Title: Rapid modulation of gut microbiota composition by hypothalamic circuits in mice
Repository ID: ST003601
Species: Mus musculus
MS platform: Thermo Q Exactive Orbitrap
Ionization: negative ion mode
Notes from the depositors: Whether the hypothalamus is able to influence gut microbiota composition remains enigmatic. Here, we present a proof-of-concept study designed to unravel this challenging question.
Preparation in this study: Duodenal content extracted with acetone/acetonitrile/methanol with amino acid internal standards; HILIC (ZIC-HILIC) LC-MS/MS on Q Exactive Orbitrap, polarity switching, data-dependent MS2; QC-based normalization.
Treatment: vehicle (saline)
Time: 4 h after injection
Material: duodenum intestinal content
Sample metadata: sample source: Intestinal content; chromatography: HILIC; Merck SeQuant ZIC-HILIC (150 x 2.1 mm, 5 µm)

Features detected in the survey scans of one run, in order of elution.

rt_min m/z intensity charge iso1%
3.69 131.0474 7.9e5 - -
3.69 330.0241 3.1e5 - -
3.69 148.0251 2.6e5 - -
3.69 414.0649 2.2e5 - -
3.69 228.9852 1.9e5 - -
3.69 294.0467 1.5e5 - -
3.69 192.0345 1.4e5 - -
3.69 165.0315 8.0e4 - -
3.69 485.1661 7.7e4 - -
3.69 222.0271 6.3e4 - -
3.69 182.9234 6.1e4 - -
3.69 126.0210 5.7e4 - -
3.69 255.0875 4.7e4 - -
3.69 399.1664 4.6e4 - -
3.69 187.0429 4.1e4 - -
3.69 228.9029 4.0e4 - -
3.69 178.0522 2.8e4 - -
3.69 373.1733 2.8e4 - -
3.69 158.9921 2.7e4 - -
3.69 152.9970 2.7e4 - -
3.69 89.0024 2.5e4 - -
3.69 62.0007 2.4e4 - -
3.75 245.9842 8.1e5 - -
3.75 150.0363 5.6e5 - -
3.75 265.0675 5.4e5 - -
3.75 136.8644 4.6e5 - -
3.75 194.0426 4.6e5 - -
3.75 169.0517 3.7e5 - -
3.75 124.9853 3.4e5 - -
3.75 182.9982 2.9e5 - -
3.75 280.0784 2.7e5 - -
3.75 128.9843 2.6e5 - -
3.75 268.0308 2.3e5 - -
3.75 232.0654 2.0e5 - -
3.75 762.4967 1.9e5 1 38
3.75 205.0359 1.8e5 - -
3.75 286.0417 1.8e5 - -
3.75 107.9951 1.7e5 - -
3.75 63.9925 1.7e5 - -
3.75 236.0053 1.4e5 - -
